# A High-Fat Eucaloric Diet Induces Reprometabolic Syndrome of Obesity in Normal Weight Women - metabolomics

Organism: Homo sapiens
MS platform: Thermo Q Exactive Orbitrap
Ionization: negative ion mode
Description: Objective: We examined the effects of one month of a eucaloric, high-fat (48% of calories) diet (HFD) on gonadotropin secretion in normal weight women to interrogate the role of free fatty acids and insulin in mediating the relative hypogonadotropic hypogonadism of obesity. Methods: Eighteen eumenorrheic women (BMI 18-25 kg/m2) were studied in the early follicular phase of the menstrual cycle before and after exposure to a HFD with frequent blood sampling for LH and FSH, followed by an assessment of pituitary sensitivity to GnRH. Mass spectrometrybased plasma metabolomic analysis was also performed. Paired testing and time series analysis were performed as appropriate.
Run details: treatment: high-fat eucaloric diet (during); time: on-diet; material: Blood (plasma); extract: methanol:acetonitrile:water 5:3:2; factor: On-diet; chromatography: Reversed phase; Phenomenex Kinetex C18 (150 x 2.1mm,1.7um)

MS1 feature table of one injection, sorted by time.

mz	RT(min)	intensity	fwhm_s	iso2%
139.069	2.49	6.6e4	4	-
169.061	2.49	6.5e4	2	-
135.075	2.49	6.3e4	3	-
313.239	2.49	5.8e4	2	-
256.132	2.49	5.6e4	3	-
251.202	2.49	1.4e5	2	-
392.290	2.49	1.0e5	5	-
135.944	2.49	5.5e4	3	-
465.308	2.49	5.1e4	6	-
457.354	2.50	9.8e4	2	-
91.002	2.50	7.0e4	8	-
115.919	2.50	6.1e4	6	-
162.030	2.50	6.0e4	2	-
158.975	2.50	5.6e4	3	-
270.111	2.50	6.4e4	3	-
154.040	2.50	5.8e4	2	-
240.089	2.51	8.3e4	15	-
263.105	2.51	6.9e4	4	-
527.254	2.51	1.7e5	25	-
526.203	2.51	1.5e5	17	-
456.271	2.51	1.4e5	21	-
377.274	2.51	1.2e5	40	-
785.671	2.51	8.5e4	2	-
418.344	2.51	5.1e4	1	-
187.098	2.52	2.3e5	11	-
431.318	2.52	1.7e5	3	-
231.089	2.52	9.5e4	8	-
271.228	2.52	1.8e5	8	-
517.390	2.52	1.6e5	3	-
441.359	2.52	9.7e4	2	-
495.318	2.52	8.7e4	29	-
465.359	2.53	2.8e5	3	-
215.010	2.53	6.5e4	12	-
685.491	2.54	1.4e5	1	-
437.328	2.54	1.3e5	4	-
77.013	2.54	9.4e4	36	-
276.100	2.54	9.4e4	12	-
284.127	2.54	6.0e4	3	-
752.556	2.54	5.4e4	2	-
607.514	2.54	2.0e5	2	-
489.359	2.54	1.4e5	4	-
467.374	2.54	8.3e4	7	-
451.343	2.54	8.0e4	3	-
587.340	2.54	7.8e4	7	-
345.205	2.54	7.8e4	1	-
347.263	2.55	6.2e4	8	-
94.040	2.55	3.3e5	4	-
81.044	2.55	2.6e5	25	-
124.058	2.55	7.4e4	7	-
139.061	2.55	6.2e4	3	-
158.071	2.56	4.0e5	13	-
191.093	2.56	2.6e5	13	-
119.024	2.56	2.2e5	19	-
239.202	2.56	2.1e5	3	-
110.043	2.56	1.9e5	46	-
110.071	2.56	1.5e5	5	-
176.082	2.56	1.4e5	13	-
236.094	2.56	1.0e5	10	-
94.028	2.56	9.9e4	12	-
208.062	2.56	9.7e4	5	-
147.075	2.56	9.3e4	15	-
141.066	2.56	9.2e4	28	-
258.100	2.56	7.9e4	8	-
169.061	2.56	6.9e4	8	-
491.375	2.56	6.7e4	5	-
184.915	2.56	6.1e4	4	-
211.073	2.56	3.9e5	15	-
237.089	2.56	3.9e5	10	-
122.071	2.56	2.4e5	4	-
199.098	2.56	1.4e5	6	-
195.067	2.56	1.3e5	5	-
229.121	2.56	1.3e5	8	-
160.087	2.56	1.1e5	14	-
190.109	2.56	1.0e5	9	-
246.100	2.56	1.0e5	8	-
281.127	2.56	9.6e4	12	-
307.143	2.56	9.2e4	6	-
245.116	2.56	8.5e4	10	-
238.110	2.56	8.3e4	9	-
235.074	2.56	8.1e4	11	-
253.084	2.56	7.8e4	3	-
123.038	2.56	7.6e4	4	-
296.127	2.56	7.3e4	5	-
186.086	2.56	7.1e4	5	-
305.127	2.57	1.4e5	7	-
124.014	2.57	1.0e5	5	-
319.143	2.57	9.6e4	3	-
116.931	2.57	9.4e4	3	-
112.998	2.57	7.6e4	8	-
174.041	2.57	6.4e4	10	-
118.003	2.57	6.4e4	2	-
192.088	2.57	7.2e4	5	-
443.317	2.58	1.9e5	6	-
389.283	2.58	1.6e5	9	-
313.239	2.58	1.2e5	3	-
146.965	2.58	1.0e5	38	-
671.297	2.58	6.6e4	3	-
437.328	2.60	5.5e4	2	-
614.359	2.61	1.7e5	11	-
375.314	2.61	1.1e5	4	-
785.670	2.61	9.6e4	5	-
766.540	2.61	8.0e4	7	-
305.198	2.61	7.9e4	3	-
672.353	2.61	5.4e4	3	-
617.483	2.61	7.9e4	10	-
269.249	2.61	5.7e4	2	-
120.043	2.62	1.3e5	21	-
213.097	2.62	8.7e4	2	-
84.019	2.62	7.9e4	4	-
267.111	2.62	7.9e4	5	-
139.061	2.62	7.8e4	2	-
108.046	2.62	7.5e4	5	-
446.337	2.62	6.1e4	2	-
220.084	2.62	5.6e4	4	-
168.077	2.62	6.9e4	12	-
143.070	2.62	6.7e4	11	-
633.529	2.63	1.0e5	2	-
557.497	2.63	4.2e5	2	-
419.317	2.63	8.1e4	11	-
819.596	2.63	5.1e4	2	-
329.249	2.64	4.0e5	2	-
295.189	2.64	1.3e5	2	-
92.032	2.65	1.5e5	11	-
137.054	2.66	1.0e5	16	-
133.059	2.66	3.3e5	5	-
224.094	2.66	3.0e5	3	-
214.109	2.66	2.9e5	3	-
215.105	2.66	2.8e5	5	-
149.082	2.66	2.7e5	3	-
117.044	2.66	2.6e5	5	-
311.296	2.66	2.2e5	5	-
175.098	2.66	2.1e5	6	-
192.077	2.66	1.6e5	14	-
291.112	2.66	1.5e5	5	-
129.045	2.66	1.4e5	4	-
238.110	2.66	1.2e5	5	-
176.046	2.66	1.1e5	15	-
267.112	2.66	1.1e5	5	-
269.116	2.66	1.0e5	21	-
307.143	2.66	9.9e4	3	-
203.104	2.66	9.9e4	20	-
213.097	2.66	9.1e4	3	-
296.127	2.66	8.8e4	4	-
108.032	2.66	8.2e4	3	-
218.068	2.66	7.7e4	9	-
103.039	2.66	7.6e4	4	-
154.040	2.66	7.2e4	8	-
368.265	2.66	6.7e4	7	-
189.041	2.66	5.6e4	2	-
583.513	2.67	2.3e5	3	-
174.086	2.67	1.4e5	28	-
299.223	2.67	9.7e4	2	-
292.132	2.67	9.5e4	14	-
265.121	2.67	9.4e4	18	-
208.063	2.67	8.2e4	7	-
102.955	2.67	5.8e4	3	-
239.060	2.67	2.7e5	2	-
535.403	2.67	1.3e5	19	-
511.401	2.67	9.5e4	3	-
313.079	2.67	9.4e4	3	-
321.205	2.67	8.7e4	2	-
509.261	2.67	5.6e4	4	-
66.008	2.68	2.9e5	12	-
136.890	2.68	2.2e5	7	-
201.097	2.68	1.4e5	23	-
207.088	2.68	1.2e5	20	-
151.070	2.68	1.1e5	27	-
213.078	2.68	1.1e5	19	-
178.073	2.68	1.0e5	6	-
162.086	2.68	1.0e5	15	-
267.100	2.68	9.6e4	14	-
144.922	2.68	8.5e4	16	-
162.030	2.68	7.8e4	8	-
258.100	2.68	7.5e4	4	-
186.086	2.68	6.9e4	4	-
189.097	2.68	6.8e4	2	-
387.294	2.68	1.2e5	27	-
439.343	2.68	1.0e5	3	-
109.003	2.68	9.7e4	5	-
135.894	2.68	9.5e4	13	-
389.344	2.68	8.0e4	5	-
101.034	2.68	7.9e4	9	-
84.020	2.68	7.4e4	8	-
174.886	2.68	7.1e4	2	-
510.364	2.68	6.5e4	4	-
206.068	2.68	6.0e4	2	-
248.080	2.68	5.3e4	4	-
116.923	2.69	1.3e5	10	-
144.043	2.69	7.2e4	3	-
256.132	2.69	6.7e4	4	-
421.333	2.70	1.1e5	6	-
589.336	2.70	6.6e4	2	-
459.349	2.70	5.7e4	2	-
419.152	2.71	8.0e4	2	-
103.039	2.71	6.2e4	3	-
375.221	2.72	3.2e5	2	-
687.507	2.72	3.2e5	2	-
361.237	2.72	2.5e5	2	-
559.473	2.72	2.2e5	2	-
69.808	2.72	1.1e5	2	-
364.211	2.72	8.6e4	2	-
67.727	2.72	7.9e4	2	-
215.010	2.72	7.7e4	16	-
615.361	2.72	7.5e4	4	-
414.305	2.72	7.1e4	5	-
511.359	2.72	6.0e4	4	-
465.308	2.72	5.9e4	4	-
392.283	2.72	1.9e5	8	-
536.381	2.72	1.5e5	9	-
753.626	2.72	8.7e4	2	-
429.214	2.72	5.5e4	3	-
463.344	2.73	2.0e5	4	-
509.362	2.73	1.5e5	19	-
474.389	2.73	7.7e4	5	-
831.676	2.73	7.4e4	4	-
451.292	2.73	7.1e4	4	-
898.491	2.73	7.0e4	6	-
517.390	2.73	6.8e4	2	-
780.574	2.73	6.2e4	3	-
702.542	2.73	5.1e4	4	-
136.014	2.73	6.0e4	3	-
201.906	2.74	1.0e5	12	-
174.886	2.74	6.2e4	2	-
148.087	2.75	7.8e4	3	-
131.060	2.76	1.6e5	7	-
268.096	2.76	8.7e4	2	-
844.608	2.76	7.9e4	6	-
209.058	2.76	5.4e4	3	-
216.853	2.77	3.4e5	14	-
160.934	2.77	1.4e5	13	-
851.564	2.77	1.3e5	27	-
161.913	2.77	1.0e5	13	-
448.352	2.77	9.4e4	4	-
511.401	2.77	8.9e4	1	-
671.297	2.77	8.5e4	10	-
182.950	2.77	8.4e4	1	-
467.314	2.77	8.1e4	4	-
137.082	2.77	7.6e4	3	-
113.071	2.77	6.8e4	2	-
491.375	2.77	6.4e4	6	-
669.299	2.77	6.3e4	7	-
372.294	2.77	6.2e4	4	-
786.674	2.77	6.2e4	6	-
169.061	2.77	5.9e4	3	-
217.109	2.77	5.9e4	2	-
194.049	2.78	6.0e4	4	-
571.513	2.78	2.8e5	2	-
688.582	2.78	1.3e5	18	-
256.846	2.78	9.3e4	12	-
617.483	2.78	9.1e4	12	-
217.854	2.78	9.1e4	13	-
853.579	2.79	9.7e4	11	-
613.331	2.79	6.9e4	4	-
258.100	2.79	6.7e4	4	-
517.390	2.79	8.1e4	4	-
143.070	2.79	7.6e4	8	-
218.104	2.80	2.7e5	3	-
280.132	2.80	1.9e5	6	-
557.458	2.80	1.8e5	5	-
299.259	2.80	1.4e5	12	-
203.057	2.80	1.4e5	5	-
296.127	2.80	1.3e5	5	-
242.105	2.80	1.3e5	7	-
244.084	2.80	1.2e5	39	-
269.116	2.80	1.1e5	5	-
265.121	2.80	1.1e5	8	-
267.112	2.80	1.1e5	8	-
240.089	2.80	1.0e5	7	-
94.028	2.80	9.5e4	13	-
433.332	2.80	9.4e4	8	-
236.094	2.80	9.1e4	7	-
163.098	2.80	9.1e4	6	-
208.062	2.80	8.7e4	12	-
176.065	2.80	8.2e4	4	-
256.096	2.80	8.0e4	3	-
158.071	2.80	3.9e5	21	-
119.060	2.80	3.8e5	20	-
204.089	2.80	3.6e5	61	-
178.061	2.80	3.3e5	13	-
149.082	2.80	2.8e5	8	-
135.055	2.80	2.7e5	10	-
191.093	2.80	2.6e5	25	-
187.081	2.80	2.5e5	8	-
201.078	2.80	2.5e5	6	-
203.093	2.80	2.4e5	6	-
197.083	2.80	2.4e5	8	-
172.070	2.80	2.2e5	8	-
151.061	2.80	2.1e5	60	-
174.066	2.80	2.0e5	5	-
166.061	2.80	2.0e5	25	-
180.077	2.80	1.9e5	14	-
195.067	2.80	1.8e5	6	-
219.088	2.80	1.8e5	5	-
170.072	2.80	1.6e5	7	-
176.046	2.80	1.6e5	5	-
129.045	2.80	1.5e5	24	-
217.073	2.80	1.4e5	3	-
137.071	2.80	1.3e5	12	-
290.116	2.80	1.3e5	7	-
172.051	2.80	1.3e5	7	-
178.073	2.80	1.2e5	14	-
253.084	2.80	1.2e5	7	-
215.093	2.80	1.2e5	8	-
292.132	2.80	1.1e5	9	-
128.024	2.80	1.0e5	5	-
267.100	2.80	1.0e5	9	-
139.061	2.80	1.0e5	8	-
213.078	2.80	9.9e4	11	-
203.105	2.80	9.8e4	4	-
259.095	2.80	9.4e4	3	-
231.088	2.80	9.3e4	2	-
245.116	2.80	9.2e4	9	-
147.055	2.80	9.0e4	10	-
284.127	2.80	8.9e4	7	-
141.019	2.80	8.7e4	1	-
319.143	2.80	8.7e4	4	-
137.054	2.80	7.8e4	10	-
131.009	2.80	7.4e4	3	-
206.068	2.80	7.2e4	6	-
253.104	2.80	7.2e4	3	-
154.040	2.80	7.1e4	3	-
141.029	2.80	6.4e4	3	-
141.066	2.81	7.3e4	10	-
157.086	2.81	7.1e4	8	-
403.325	2.83	2.3e5	28	-
378.293	2.83	1.7e5	22	-
828.569	2.83	1.2e5	15	-
389.344	2.83	1.0e5	7	-
671.297	2.83	9.2e4	4	-
235.074	2.83	8.8e4	5	-
405.304	2.83	7.3e4	6	-
194.905	2.83	7.2e4	10	-
414.305	2.83	6.4e4	2	-
687.579	2.85	2.4e5	19	-
587.340	2.85	1.1e5	18	-
473.365	2.85	1.0e5	4	-
803.565	2.85	8.0e4	6	-
465.308	2.85	7.8e4	4	-
146.024	2.85	7.7e4	12	-
435.348	2.85	5.9e4	2	-
93.824	2.85	5.5e4	13	-
137.082	2.85	7.9e4	6	-
171.102	2.85	6.9e4	5	-
231.089	2.85	6.5e4	2	-
367.262	2.86	2.7e5	26	-
375.269	2.86	1.5e5	33	-
785.671	2.86	1.3e5	15	-
672.353	2.86	1.0e5	8	-
669.299	2.86	1.0e5	5	-
387.294	2.86	8.8e4	2	-
819.595	2.86	8.3e4	15	-
844.608	2.86	8.1e4	6	-
375.274	2.86	7.3e4	2	-
263.105	2.86	7.0e4	3	-
112.039	2.86	6.4e4	3	-
106.036	2.86	3.2e5	9	-
778.565	2.86	1.9e5	19	-
700.529	2.86	1.8e5	25	-
212.057	2.86	7.5e4	3	-
375.314	2.87	1.2e5	17	-
375.262	2.87	6.6e4	13	-
141.029	2.87	6.4e4	4	-
611.330	2.89	3.3e5	46	-
392.309	2.89	3.0e5	41	-
329.288	2.89	2.8e5	14	-
671.351	2.89	2.3e5	17	-
594.376	2.89	1.7e5	38	-
657.336	2.89	1.5e5	12	-
448.352	2.89	1.4e5	10	-
415.322	2.89	1.1e5	2	-
474.388	2.89	9.3e4	3	-
117.931	2.89	8.4e4	2	-
182.950	2.89	8.3e4	6	-
820.606	2.89	7.3e4	6	-
127.014	2.90	5.5e4	2	-
597.369	2.91	3.6e5	36	-
389.336	2.91	2.7e5	46	-
312.172	2.91	2.3e5	37	-
701.537	2.91	1.6e5	12	-
612.332	2.91	1.6e5	25	-
341.270	2.91	1.5e5	3	-
97.328	2.91	1.0e5	45	-
423.348	2.91	9.6e4	4	-
418.344	2.91	9.4e4	22	-
116.940	2.91	7.0e4	2	-
593.374	2.91	3.3e5	40	-
751.549	2.91	2.4e5	25	-
777.564	2.91	1.8e5	24	-
116.914	2.91	7.3e4	3	-
389.283	2.92	2.0e5	23	-
779.572	2.92	1.6e5	18	-
551.363	2.92	1.5e5	19	-
253.096	2.92	9.4e4	3	-
367.358	2.92	8.3e4	6	-
94.979	2.92	7.9e4	11	-
280.095	2.92	7.4e4	2	-
613.384	2.92	7.0e4	4	-
254.116	2.92	3.0e5	5	-
228.089	2.92	2.8e5	10	-
253.121	2.92	2.4e5	4	-
